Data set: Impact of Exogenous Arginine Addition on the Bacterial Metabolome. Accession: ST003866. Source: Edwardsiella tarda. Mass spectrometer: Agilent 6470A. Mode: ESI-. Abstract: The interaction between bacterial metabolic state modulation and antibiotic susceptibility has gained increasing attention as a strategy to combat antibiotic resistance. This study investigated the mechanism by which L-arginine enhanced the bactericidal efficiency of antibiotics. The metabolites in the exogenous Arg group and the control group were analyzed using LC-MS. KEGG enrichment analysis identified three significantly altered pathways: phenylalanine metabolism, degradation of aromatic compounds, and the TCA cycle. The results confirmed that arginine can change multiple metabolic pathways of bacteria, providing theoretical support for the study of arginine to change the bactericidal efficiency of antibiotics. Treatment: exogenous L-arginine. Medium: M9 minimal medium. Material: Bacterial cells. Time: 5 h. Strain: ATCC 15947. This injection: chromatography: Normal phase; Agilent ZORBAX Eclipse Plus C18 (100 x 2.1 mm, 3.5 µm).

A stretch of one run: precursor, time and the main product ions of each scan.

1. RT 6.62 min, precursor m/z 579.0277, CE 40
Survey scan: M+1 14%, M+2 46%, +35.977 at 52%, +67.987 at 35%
Peak|Product m/z|Abundance
1|102.956|73
2|112.984|35
3|217.772|25
4|217.816|76
5|238.932|53
6|240.989|30
7|276.990|28
8|288.990|34
9|306.920|40
10|326.985|100
11|329.000|28
12|335.014|30
13|346.994|45
14|354.981|49
15|374.986|52
16|394.991|33
17|415.001|30
18|435.003|38
19|455.012|28
20|518.996|37
21|538.995|25
22|579.020|51

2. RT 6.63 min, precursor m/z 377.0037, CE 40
Peak|Product m/z|Abundance
1|92.995|26
2|104.953|41
3|202.992|21
4|221.940|15
5|240.988|67
6|242.986|22
7|248.997|14
8|252.990|21
9|266.987|27
10|268.983|52
11|271.001|18
12|276.988|44
13|288.989|63
14|290.985|69
15|292.981|54
16|296.998|56
17|308.996|25
18|309.078|15
19|316.981|93
20|328.980|35
21|336.989|72
22|356.985|100

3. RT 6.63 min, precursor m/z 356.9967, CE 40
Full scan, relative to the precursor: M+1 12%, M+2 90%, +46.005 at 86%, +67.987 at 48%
Peak|Product m/z|Abundance
1|92.994|18
2|116.994|17
3|154.992|9
4|202.992|8
5|204.989|8
6|218.922|13
7|218.948|12
8|228.989|14
9|240.989|31
10|248.996|10
11|252.989|8
12|266.986|51
13|268.982|31
14|276.988|32
15|288.988|23
16|290.985|20
17|292.985|9
18|296.997|45
19|308.998|9
20|316.981|100
21|328.984|10
22|336.989|65

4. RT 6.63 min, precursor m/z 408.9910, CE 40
Peak|Product m/z|Abundance
1|92.995|10
2|216.990|12
3|219.920|21
4|241.181|56
5|252.988|19
6|264.990|14
7|272.995|10
8|280.980|20
9|288.990|15
10|290.986|15
11|300.988|26
12|302.984|22
13|304.981|55
14|308.997|19
15|320.995|17
16|324.989|16
17|328.982|29
18|340.980|30
19|348.990|29
20|368.986|40
21|388.982|49
22|408.988|100

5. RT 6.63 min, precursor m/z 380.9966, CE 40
Peak|Product m/z|Abundance
1|92.995|11
2|152.995|8
3|216.989|10
4|217.782|32
5|228.988|12
6|252.988|22
7|264.990|17
8|266.986|16
9|272.996|16
10|276.990|7
11|280.980|19
12|290.984|29
13|292.986|10
14|294.982|11
15|296.996|7
16|300.986|31
17|312.993|10
18|314.987|10
19|320.995|35
20|340.980|95
21|360.994|50
22|380.994|100

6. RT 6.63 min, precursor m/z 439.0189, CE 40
Peak|Product m/z|Abundance
1|68.995|16
2|92.995|21
3|178.992|16
4|216.989|17
5|241.181|35
6|264.991|28
7|266.987|30
8|271.000|15
9|288.991|27
10|290.988|21
11|292.984|19
12|302.989|33
13|314.987|15
14|330.983|25
15|334.991|19
16|338.984|71
17|350.988|28
18|352.984|19
19|358.989|64
20|378.978|100
21|398.987|73
22|418.996|78

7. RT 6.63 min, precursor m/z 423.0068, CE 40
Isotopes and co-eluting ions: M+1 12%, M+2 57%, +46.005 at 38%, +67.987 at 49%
Peak|Product m/z|Abundance
1|116.995|15
2|218.831|41
3|218.858|15
4|228.990|27
5|240.989|15
6|264.990|18
7|266.987|18
8|274.994|15
9|276.989|15
10|278.985|100
11|290.987|17
12|296.996|15
13|298.992|79
14|314.985|77
15|316.986|23
16|319.001|33
17|322.995|26
18|339.006|15
19|342.978|61
20|362.985|66
21|382.992|66
22|402.985|78

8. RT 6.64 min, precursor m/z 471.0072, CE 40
Peak|Product m/z|Abundance
1|68.995|20
2|92.994|23
3|112.984|24
4|115.920|30
5|130.943|41
6|228.990|17
7|240.989|17
8|264.990|17
9|266.987|27
10|304.986|17
11|314.987|41
12|326.988|24
13|342.981|38
14|350.988|26
15|362.991|21
16|366.984|19
17|370.992|37
18|390.980|58
19|410.991|45
20|430.995|67
21|450.994|66
22|471.005|100

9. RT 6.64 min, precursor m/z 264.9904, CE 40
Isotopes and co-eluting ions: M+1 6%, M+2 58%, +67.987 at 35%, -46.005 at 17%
Peak|Product m/z|Abundance
1|68.994|2
2|79.956|3
3|96.959|3
4|112.984|4
5|116.994|3
6|128.949|1
7|128.994|3
8|154.992|2
9|166.991|3
10|176.994|3
11|178.992|20
12|194.986|3
13|196.868|3
14|197.001|4
15|197.116|3
16|204.989|3
17|205.008|2
18|214.992|3
19|216.989|38
20|224.995|6
21|244.983|43
22|264.989|100

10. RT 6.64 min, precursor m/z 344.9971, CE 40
Peak|Product m/z|Abundance
1|68.995|11
2|140.995|14
3|190.992|16
4|218.023|28
5|218.049|42
6|218.987|13
7|228.988|43
8|238.993|15
9|240.989|20
10|245.003|17
11|256.981|39
12|260.995|15
13|264.988|100
14|266.987|18
15|276.988|41
16|278.986|43
17|280.982|17
18|284.996|58
19|296.996|18
20|304.986|89
21|316.984|27
22|324.995|97

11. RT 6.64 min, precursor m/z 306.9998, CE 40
Peak|Product m/z|Abundance
1|92.995|8
2|102.956|100
3|112.984|14
4|115.920|4
5|116.995|8
6|140.995|5
7|170.943|8
8|170.988|5
9|190.993|11
10|195.139|5
11|197.003|5
12|216.989|22
13|218.985|13
14|226.992|19
15|238.992|19
16|240.988|18
17|242.984|4
18|247.001|20
19|258.999|8
20|266.984|81
21|278.986|14
22|286.990|39

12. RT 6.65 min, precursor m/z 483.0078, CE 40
Peak|Product m/z|Abundance
1|220.137|46
2|220.163|26
3|240.989|24
4|252.989|37
5|259.000|26
6|268.984|24
7|279.006|51
8|290.984|86
9|299.011|25
10|318.981|52
11|326.987|41
12|338.989|57
13|354.982|34
14|358.994|55
15|362.987|31
16|376.986|24
17|379.000|43
18|382.992|49
19|402.980|100
20|422.990|70
21|442.986|70
22|463.001|59

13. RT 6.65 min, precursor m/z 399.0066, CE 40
Peak|Product m/z|Abundance
1|78.958|17
2|92.928|16
3|194.923|21
4|216.988|16
5|228.989|15
6|240.988|18
7|252.988|30
8|264.990|15
9|266.986|14
10|271.000|23
11|288.990|16
12|290.985|70
13|292.986|16
14|298.994|19
15|302.987|15
16|309.984|14
17|318.977|74
18|328.985|16
19|330.985|21
20|338.983|97
21|358.992|87
22|378.981|100

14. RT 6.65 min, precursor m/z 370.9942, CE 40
Peak|Product m/z|Abundance
1|92.995|11
2|116.995|11
3|166.924|10
4|214.993|14
5|216.989|19
6|226.993|11
7|242.987|14
8|244.984|12
9|252.991|10
10|262.994|15
11|264.990|17
12|266.985|28
13|270.999|12
14|286.993|16
15|290.983|40
16|302.985|54
17|304.983|18
18|310.993|30
19|322.988|11
20|330.977|52
21|350.984|71
22|370.989|100

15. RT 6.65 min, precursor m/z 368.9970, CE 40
Peak|Product m/z|Abundance
1|136.931|8
2|164.926|18
3|178.992|9
4|213.165|12
5|216.988|17
6|219.081|19
7|240.988|19
8|252.988|22
9|254.987|9
10|257.155|14
11|264.986|15
12|268.980|15
13|278.987|13
14|280.982|19
15|288.988|37
16|300.989|16
17|302.986|9
18|304.984|13
19|308.996|29
20|328.980|100
21|340.984|9
22|348.987|60

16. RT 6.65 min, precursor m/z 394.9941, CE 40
Peak|Product m/z|Abundance
1|102.947|34
2|146.937|32
3|190.927|30
4|218.136|24
5|218.163|25
6|227.201|31
7|240.989|36
8|264.989|18
9|268.983|31
10|274.994|16
11|286.995|15
12|288.991|17
13|290.986|18
14|306.978|31
15|314.984|84
16|326.985|31
17|328.986|16
18|330.982|16
19|334.989|53
20|354.983|77
21|374.988|78
22|394.998|100

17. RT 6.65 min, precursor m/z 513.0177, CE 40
Peak|Product m/z|Abundance
1|78.958|30
2|112.984|10
3|152.995|47
4|252.989|8
5|264.990|7
6|267.233|100
7|268.236|25
8|287.222|7
9|288.990|11
10|308.993|11
11|326.986|6
12|328.998|12
13|340.982|9
14|349.007|9
15|364.988|7
16|369.018|7
17|392.985|11
18|412.994|7
19|432.997|7
20|452.993|11
21|473.000|15
22|493.000|13

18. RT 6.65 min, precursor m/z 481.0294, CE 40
Peak|Product m/z|Abundance
1|92.994|31
2|224.824|29
3|240.988|38
4|252.988|37
5|264.988|34
6|276.990|66
7|288.989|32
8|290.986|44
9|296.996|71
10|314.984|50
11|316.998|35
12|337.004|36
13|340.985|31
14|352.984|29
15|357.018|33
16|360.994|32
17|376.985|36
18|380.982|50
19|400.986|90
20|420.991|69
21|440.989|100
22|460.995|91

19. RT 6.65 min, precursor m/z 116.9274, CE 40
Peak|Product m/z|Abundance
1|99.925|18
2|100.925|2
3|116.928|100

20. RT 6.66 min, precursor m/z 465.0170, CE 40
Peak|Product m/z|Abundance
1|78.958|8
2|90.932|4
3|146.922|4
4|252.989|7
5|267.197|15
6|267.233|17
7|272.996|5
8|288.987|4
9|290.986|7
10|295.264|28
11|296.267|100
12|297.272|9
13|300.990|10
14|318.981|4
15|320.997|7
16|338.986|4
17|340.991|6
18|364.984|12
19|384.983|9
20|404.983|9
21|424.991|14
22|444.994|11

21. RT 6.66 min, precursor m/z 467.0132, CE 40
Peak|Product m/z|Abundance
1|92.995|24
2|164.995|25
3|190.993|23
4|228.988|28
5|244.983|24
6|252.989|37
7|270.999|25
8|278.987|23
9|290.986|59
10|298.990|23
11|302.986|100
12|322.992|68
13|338.989|57
14|340.983|63
15|342.998|46
16|363.001|27
17|366.984|56
18|378.986|24
19|386.990|59
20|406.991|58
21|426.992|78
22|446.993|89

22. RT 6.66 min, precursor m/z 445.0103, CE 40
Peak|Product m/z|Abundance
1|104.953|23
2|220.237|41
3|220.264|19
4|240.988|25
5|252.990|38
6|268.984|20
7|276.989|27
8|288.990|27
9|290.984|49
10|300.989|21
11|314.988|20
12|316.986|31
13|318.983|39
14|324.991|29
15|331.153|34
16|338.988|28
17|344.994|22
18|364.981|100
19|376.989|30
20|384.988|81
21|404.986|71
22|424.994|87

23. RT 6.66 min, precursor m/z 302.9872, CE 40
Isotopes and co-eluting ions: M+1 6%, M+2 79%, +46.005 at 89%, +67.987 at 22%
Peak|Product m/z|Abundance
1|92.995|9
2|116.994|8
3|154.992|6
4|166.923|6
5|166.991|10
6|178.992|4
7|199.000|3
8|202.992|3
9|204.989|4
10|214.992|12
11|216.989|39
12|218.986|3
13|223.000|3
14|234.999|10
15|236.996|3
16|242.987|7
17|252.989|6
18|254.983|19
19|262.991|19
20|282.977|62
21|285.208|3
22|302.983|100

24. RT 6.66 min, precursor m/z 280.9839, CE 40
Peak|Product m/z|Abundance
1|92.994|2
2|96.959|5
3|116.994|8
4|128.995|2
5|130.992|4
6|164.995|3
7|166.992|7
8|173.001|2
9|190.992|2
10|194.986|6
11|200.995|3
12|204.989|15
13|212.996|3
14|213.149|3
15|214.992|3
16|216.988|7
17|221.003|6
18|232.983|15
19|240.988|53
20|252.989|6
21|260.999|27
22|280.984|100

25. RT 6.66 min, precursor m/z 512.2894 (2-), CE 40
Peak|Product m/z|Abundance
1|78.958|16
2|112.984|5
3|140.011|3
4|152.995|36
5|219.696|15
6|267.233|100
7|267.265|5
8|268.237|7
9|287.222|8
10|315.253|3
11|345.943|3
12|392.993|3
13|452.989|4
14|471.999|4
15|473.001|4
16|492.017|3
17|493.003|5
18|493.981|6
19|512.288|51
20|603.349|4
21|757.349|10

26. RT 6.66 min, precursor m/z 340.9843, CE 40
Peak|Product m/z|Abundance
1|92.995|8
2|96.959|7
3|108.990|3
4|116.995|4
5|140.995|3
6|154.991|5
7|192.989|4
8|204.988|11
9|214.991|4
10|216.989|13
11|233.004|4
12|236.996|7
13|252.988|35
14|254.985|27
15|264.989|4
16|272.997|19
17|280.982|30
18|290.984|17
19|292.985|5
20|300.989|44
21|320.995|27
22|340.988|100

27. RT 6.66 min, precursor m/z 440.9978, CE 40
Peak|Product m/z|Abundance
1|78.958|25
2|146.960|21
3|152.995|33
4|174.956|26
5|218.114|67
6|264.990|23
7|266.985|43
8|292.985|27
9|304.915|20
10|312.991|19
11|314.987|38
12|316.981|61
13|332.995|22
14|336.989|35
15|340.989|25
16|352.988|23
17|356.996|19
18|360.997|26
19|380.985|44
20|400.984|52
21|420.985|48
22|440.992|100

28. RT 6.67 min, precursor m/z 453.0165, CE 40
Peak|Product m/z|Abundance
1|68.994|4
2|112.984|100
3|180.972|17
4|218.006|10
5|218.033|6
6|240.989|5
7|248.960|38
8|266.987|4
9|276.990|4
10|285.206|10
11|288.990|4
12|304.986|4
13|306.984|4
14|316.947|3
15|326.988|5
16|328.982|7
17|352.981|8
18|364.985|6
19|372.992|8
20|392.980|9
21|412.990|11
22|432.986|12

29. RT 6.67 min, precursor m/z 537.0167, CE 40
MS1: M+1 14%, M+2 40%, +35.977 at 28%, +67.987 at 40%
Peak|Product m/z|Abundance
1|78.958|11
2|112.984|22
3|216.988|11
4|217.923|100
5|264.988|21
6|272.996|11
7|302.985|40
8|312.992|14
9|314.987|12
10|350.983|14
11|352.982|89
12|372.989|66
13|376.989|11
14|388.984|15
15|392.994|59
16|413.000|42
17|416.981|13
18|433.011|13
19|436.991|16
20|456.997|25
21|476.992|15
22|496.990|14

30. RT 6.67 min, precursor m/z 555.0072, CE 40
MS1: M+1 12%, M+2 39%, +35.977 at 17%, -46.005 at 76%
Peak|Product m/z|Abundance
1|78.958|36
2|92.995|25
3|152.995|33
4|219.149|91
5|219.175|39
6|267.234|59
7|338.985|28
8|340.982|44
9|346.997|20
10|350.996|25
11|360.990|29
12|376.983|21
13|390.979|100
14|410.988|44
15|426.991|21
16|430.990|44
17|451.006|30
18|455.002|26
19|474.995|30
20|494.997|37
21|514.999|36
22|535.009|44
